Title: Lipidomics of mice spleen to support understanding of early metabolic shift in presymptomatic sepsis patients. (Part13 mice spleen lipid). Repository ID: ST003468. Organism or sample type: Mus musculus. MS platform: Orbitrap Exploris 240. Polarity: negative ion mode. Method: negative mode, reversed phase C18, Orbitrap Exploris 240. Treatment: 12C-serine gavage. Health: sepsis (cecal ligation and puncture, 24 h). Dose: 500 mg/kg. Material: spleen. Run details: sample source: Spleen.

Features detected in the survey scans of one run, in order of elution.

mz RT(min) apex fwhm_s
311.169 0.88 1.3e6 5
756.073 0.88 1.3e6 3
478.965 0.88 1.2e6 7
623.109 0.88 1.1e6 3
300.026 0.88 1.1e6 5
642.033 0.88 1.1e6 3
301.023 0.88 7.2e5 5
568.129 0.88 6.8e5 3
604.105 0.88 2.9e5 3
425.053 0.88 2.8e5 6
441.937 0.89 1.2e6 10
388.155 0.89 1.2e6 3
445.976 0.89 1.0e6 5
451.966 0.89 9.3e5 7
396.001 0.89 8.8e5 4
497.954 0.89 8.3e5 5
470.978 0.89 7.6e5 7
651.122 0.89 7.4e5 3
507.983 0.89 7.2e5 5
456.005 0.89 7.1e5 5
473.054 0.89 6.8e5 5
606.056 0.89 6.3e5 5
678.081 0.89 6.2e5 3
697.127 0.89 5.4e5 3
716.052 0.89 4.9e5 3
460.950 0.89 4.5e5 10
479.030 0.89 4.4e5 5
698.128 0.89 4.2e5 3
717.053 0.89 3.7e5 3
445.059 0.89 3.2e5 5
403.048 0.89 3.1e5 4
718.050 0.89 2.9e5 3
474.991 0.89 2.8e5 3
592.005 0.89 2.7e5 6
525.988 0.90 3.3e5 7
740.042 0.90 3.1e5 3
586.315 0.90 2.8e5 3
209.013 0.92 2.1e6 3
666.059 0.92 9.5e5 4
443.985 0.92 9.1e5 3
423.927 0.92 7.9e5 3
210.012 0.92 3.0e5 3
433.956 0.93 2.0e6 3
473.073 0.96 3.7e5 5
325.184 0.97 1.0e6 6
225.025 0.97 4.9e5 5
219.845 0.97 3.6e5 9
221.842 0.98 2.7e5 8
501.099 0.99 8.2e5 4
210.950 0.99 6.2e5 10
519.006 0.99 5.3e5 8
537.931 0.99 3.9e5 8
547.960 0.99 3.2e5 8
551.983 1.00 1.6e6 5
533.059 1.00 1.5e6 5
507.939 1.00 1.5e6 3
497.910 1.00 7.3e5 3
517.967 1.00 6.8e5 4
538.315 1.01 1.5e6 5
682.074 1.01 1.4e6 3
716.052 1.01 7.3e5 3
740.042 1.01 6.1e5 4
489.049 1.01 5.7e5 3
651.121 1.01 5.0e5 3
401.052 1.01 5.0e5 3
359.084 1.02 2.2e6 4
562.012 1.02 1.7e6 5
507.976 1.02 4.0e5 3
349.055 1.02 3.6e5 3
221.025 1.02 2.8e5 8
565.012 1.03 5.4e5 6
475.053 1.03 5.2e5 3
295.228 1.03 3.6e5 5
493.242 1.03 2.9e5 8
518.003 1.03 2.8e5 3
756.072 1.04 2.8e6 3
533.997 1.04 2.3e6 3
718.288 1.04 8.2e5 3
892.038 1.04 4.8e5 3
527.965 1.04 4.7e5 6
528.309 1.04 3.9e5 5
793.049 1.04 3.5e5 2
578.302 1.04 3.5e5 4
786.275 1.04 3.5e5 3
868.047 1.05 2.8e6 3
513.940 1.05 2.8e6 6
804.118 1.05 2.0e6 3
656.318 1.05 8.3e5 3
517.935 1.05 6.5e5 5
906.089 1.05 6.0e5 4
477.050 1.05 5.2e5 3
754.094 1.05 5.1e5 3
431.032 1.05 4.7e5 4
817.041 1.05 4.6e5 5
445.085 1.05 4.4e5 5
495.049 1.05 4.1e5 3
555.027 1.05 4.0e5 4
579.065 1.05 3.2e5 5
573.033 1.05 2.9e5 3
471.998 1.05 2.7e5 3
803.116 1.07 2.1e6 3
449.043 1.07 1.9e6 3
599.060 1.07 1.7e6 3
203.087 1.07 1.3e6 5
671.099 1.07 1.2e6 3
521.082 1.07 9.6e5 3
345.032 1.07 9.2e5 3
317.037 1.07 9.1e5 3
801.138 1.07 8.1e5 3
802.138 1.07 7.1e5 4
393.070 1.07 7.1e5 3
203.074 1.07 6.7e5 3
375.024 1.07 5.2e5 5
452.072 1.07 5.1e5 4
876.080 1.07 5.1e5 3
357.013 1.07 3.3e5 6
479.046 1.07 3.0e5 5
447.063 1.07 2.9e5 8
632.318 1.08 6.1e5 3
694.288 1.08 6.0e5 4
504.309 1.08 3.1e5 3
201.071 1.08 3.1e5 4
582.002 1.09 1.4e6 5
552.273 1.09 1.3e6 3
845.165 1.09 1.2e6 5
614.346 1.09 1.1e6 4
470.019 1.09 7.6e5 4
553.048 1.09 6.9e5 6
816.040 1.09 6.2e5 5
441.221 1.09 6.0e5 3
827.118 1.09 4.5e5 4
784.994 1.09 4.5e5 2
471.020 1.09 4.0e5 3
516.025 1.09 3.9e5 4
423.074 1.09 3.7e5 4
762.275 1.09 3.0e5 3
624.049 1.09 3.0e5 5
530.024 1.10 9.0e5 5
319.228 1.10 7.4e5 5
814.060 1.10 6.4e5 5
630.235 1.10 5.5e5 3
815.060 1.10 5.3e5 4
568.265 1.10 4.0e5 3
477.068 1.10 3.3e5 5
419.050 1.11 1.6e6 3
571.973 1.11 1.2e6 6
864.089 1.11 8.7e5 5
339.200 1.11 5.3e5 6
826.117 1.11 4.8e5 5
547.073 1.11 4.7e5 5
221.155 1.11 4.0e5 3
475.071 1.11 3.8e5 7
860.067 1.11 2.9e5 3
519.995 1.12 9.1e5 6
544.997 1.12 5.7e5 5
600.007 1.12 3.5e5 4
497.910 1.12 3.2e5 3
519.078 1.12 2.8e5 5
517.968 1.12 2.7e5 4
476.278 1.13 1.7e6 3
526.293 1.13 1.2e6 3
515.957 1.13 8.5e5 5
534.969 1.13 3.5e5 5
905.111 1.13 2.7e5 6
528.273 1.14 2.6e6 3
533.059 1.14 1.7e6 8
562.012 1.14 1.6e6 6
551.983 1.14 1.6e6 7
355.028 1.16 3.0e5 14
609.038 1.17 1.2e6 4
617.934 1.17 2.6e5 4
590.346 1.19 1.6e6 4
554.288 1.19 4.0e5 3
551.051 1.20 4.8e5 3
591.986 1.21 3.0e5 9
297.047 1.22 1.4e6 4
298.047 1.22 3.0e5 3
207.837 1.22 2.7e5 11
607.077 1.24 1.1e6 5
626.002 1.24 1.0e6 5
636.031 1.24 8.2e5 5
502.294 1.24 4.0e5 5
215.868 1.25 3.8e5 12
235.926 1.25 3.3e5 14
526.294 1.25 3.2e5 4
249.978 1.25 3.0e5 22
205.840 1.25 2.9e5 12
225.897 1.25 2.9e5 5
217.866 1.25 2.7e5 11
549.053 1.25 2.7e5 3
507.975 1.26 2.4e6 4
518.004 1.26 1.1e6 4
497.946 1.26 8.8e5 4
283.031 1.26 7.3e5 3
581.957 1.27 6.4e5 5
564.034 1.27 5.6e5 4
571.929 1.27 4.9e5 3
573.926 1.27 4.4e5 3
341.049 1.28 2.9e5 16
221.842 1.29 3.7e5 15
473.282 1.31 9.1e5 5
210.950 1.31 8.2e5 17
219.845 1.31 5.5e5 13
616.362 1.32 1.1e6 4
256.955 1.32 7.1e5 18
221.025 1.32 3.5e5 16
493.242 1.32 3.3e5 17
600.986 1.34 3.0e5 3
560.017 1.34 2.8e5 4
580.063 1.35 1.4e6 3
597.988 1.35 1.3e6 4
904.110 1.35 1.2e6 4
591.955 1.35 9.6e5 5
465.092 1.35 9.1e5 3
526.090 1.35 8.6e5 3
927.198 1.35 8.3e5 3
551.069 1.35 7.6e5 4
818.180 1.35 7.2e5 3
417.135 1.35 7.0e5 4
511.098 1.35 4.9e5 3
445.085 1.35 4.8e5 3
507.061 1.35 4.5e5 5
563.069 1.35 4.4e5 4
436.060 1.35 4.2e5 3
549.988 1.35 4.2e5 4
608.318 1.35 3.7e5 6
670.288 1.35 3.5e5 4
574.990 1.35 2.8e5 3
489.091 1.35 2.8e5 5
299.027 1.36 5.0e5 7
480.309 1.36 3.4e5 4
515.957 1.37 4.5e5 5
828.113 1.37 4.3e5 3
829.113 1.37 3.7e5 3
423.074 1.37 3.1e5 5
511.962 1.38 2.2e6 6
591.986 1.38 1.6e6 3
528.309 1.38 1.5e6 4
571.929 1.38 1.3e6 3
902.131 1.39 1.2e6 2
298.047 1.40 1.4e6 7
299.043 1.40 9.0e5 7
226.007 1.40 5.0e5 3
227.005 1.40 4.4e5 3
648.990 1.40 3.3e5 7
645.992 1.41 1.2e6 8
656.021 1.41 9.9e5 7
974.154 1.41 6.0e5 6
549.090 1.41 5.9e5 7
498.093 1.41 5.8e5 5
544.038 1.41 5.3e5 6
593.097 1.41 5.2e5 8
551.087 1.41 4.5e5 7
431.032 1.41 3.3e5 5
452.278 1.42 2.2e6 4
507.121 1.42 1.8e6 4
203.087 1.42 1.5e6 4
491.090 1.42 1.1e6 3
627.067 1.42 1.1e6 7
487.112 1.42 9.5e5 5
499.091 1.42 7.0e5 6
561.040 1.42 5.0e5 5
203.074 1.42 4.5e5 4
1438.272 1.42 3.9e5 5
523.062 1.42 3.5e5 5
592.362 1.42 3.4e5 4
624.955 1.42 3.2e5 7
493.088 1.42 3.0e5 3
572.384 1.42 2.8e5 5
528.088 1.42 2.8e5 2
589.954 1.44 1.9e6 4
599.984 1.44 1.6e6 3
445.084 1.44 1.5e6 4
419.051 1.44 1.5e6 4
433.102 1.44 8.5e5 8
526.091 1.44 8.2e5 4
377.039 1.44 6.9e5 4
645.072 1.44 5.2e5 8
301.006 1.44 5.0e5 4
610.016 1.44 4.5e5 3
533.118 1.44 4.5e5 5
285.065 1.44 2.9e5 4
441.033 1.44 2.7e5 4
227.493 1.44 2.7e5 4
981.129 1.45 1.8e6 5
497.093 1.45 1.5e6 6
590.041 1.45 8.0e5 5
621.092 1.45 7.0e5 7
556.304 1.45 4.9e5 4
975.156 1.45 4.8e5 6
486.116 1.45 3.6e5 4
625.953 1.45 3.3e5 7
1020.158 1.45 2.8e5 5
407.156 1.45 2.7e5 7
493.069 1.46 9.5e5 3
647.990 1.46 7.1e5 8
594.014 1.46 6.9e5 8
583.985 1.46 5.3e5 7
674.027 1.46 3.6e5 7
658.020 1.46 2.9e5 7
577.144 1.46 2.8e5 5
623.955 1.47 7.8e5 5
621.957 1.47 5.2e5 7
604.043 1.47 5.1e5 8
619.016 1.47 4.6e5 8
589.978 1.48 1.7e6 6
485.338 1.48 8.3e5 3
608.988 1.48 5.3e5 8
902.132 1.48 3.0e5 3
678.978 1.49 2.4e6 3
387.097 1.49 6.8e5 4
677.981 1.49 4.3e5 4
478.294 1.50 1.2e6 4
462.080 1.51 4.9e5 3
581.957 1.52 1.1e6 5
426.103 1.52 6.7e5 4
591.987 1.52 6.2e5 3
464.077 1.52 4.3e5 3
563.033 1.53 1.8e6 5
637.053 1.53 1.0e6 4
655.977 1.53 5.1e5 4
645.947 1.53 2.9e5 4
609.059 1.54 1.3e6 3
627.980 1.54 9.4e5 3
571.929 1.54 6.0e5 5
638.010 1.54 4.2e5 3
549.069 1.54 3.1e5 4
575.070 1.56 4.9e5 5
449.043 1.57 1.6e6 4
521.082 1.57 1.0e6 5
371.066 1.57 9.5e5 4
493.069 1.57 8.6e5 4
653.086 1.57 7.1e5 5
1054.126 1.57 3.4e5 5
585.099 1.57 3.1e5 5
673.987 1.58 1.3e6 5
663.958 1.58 1.2e6 5
684.015 1.58 6.9e5 4
667.952 1.58 4.4e5 5
436.283 1.62 1.3e6 5
681.096 1.65 7.6e5 5
700.021 1.65 7.1e5 5
710.049 1.65 3.8e5 5
655.976 1.68 8.2e5 7
666.005 1.68 3.3e5 7
691.953 1.69 1.8e6 4
701.982 1.69 1.0e6 4
521.082 1.69 1.0e6 4
695.948 1.69 6.3e5 4
683.921 1.69 5.9e5 4
681.924 1.69 4.8e5 5
712.010 1.69 2.9e5 4
462.299 1.70 6.8e5 5
566.017 1.71 3.3e5 4
637.053 1.72 1.2e6 7
547.092 1.72 7.6e5 4
431.123 1.72 4.5e5 4
555.988 1.72 3.6e5 4
533.040 1.73 6.3e5 3
645.948 1.73 5.1e5 7
207.837 1.74 3.2e5 27
636.031 1.75 1.4e6 9
606.038 1.79 1.4e6 10
491.998 1.81 2.1e6 5
502.027 1.81 1.6e6 5
481.969 1.81 1.2e6 5
210.950 1.81 7.6e5 29
445.079 1.81 7.5e5 5
256.955 1.81 7.2e5 29
541.981 1.81 4.4e5 5
516.079 1.81 2.9e5 5
506.050 1.81 2.9e5 5
655.060 1.82 6.5e5 4
440.027 1.82 3.8e5 5
665.955 1.82 3.5e5 4
567.088 1.82 3.0e5 4
367.185 1.82 2.8e5 4
626.002 1.83 2.8e6 5
447.063 1.83 1.7e6 5
357.013 1.83 8.0e5 5
371.066 1.83 7.8e5 7
661.979 1.83 7.2e5 5
637.028 1.83 6.1e5 7
563.069 1.83 5.2e5 5
573.091 1.83 4.8e5 5
673.985 1.83 4.7e5 3
449.043 1.83 4.7e5 4
638.027 1.83 4.2e5 8
581.994 1.83 3.7e5 4
521.082 1.83 2.7e5 4
702.019 1.83 2.6e5 9
651.108 1.84 4.1e5 5
653.080 1.84 4.0e5 4
672.008 1.84 3.7e5 3
710.049 1.84 3.0e5 7
219.845 1.87 6.1e5 27
637.053 1.88 2.0e6 5
655.976 1.88 1.7e6 5
666.005 1.88 7.8e5 5
645.948 1.88 7.0e5 5
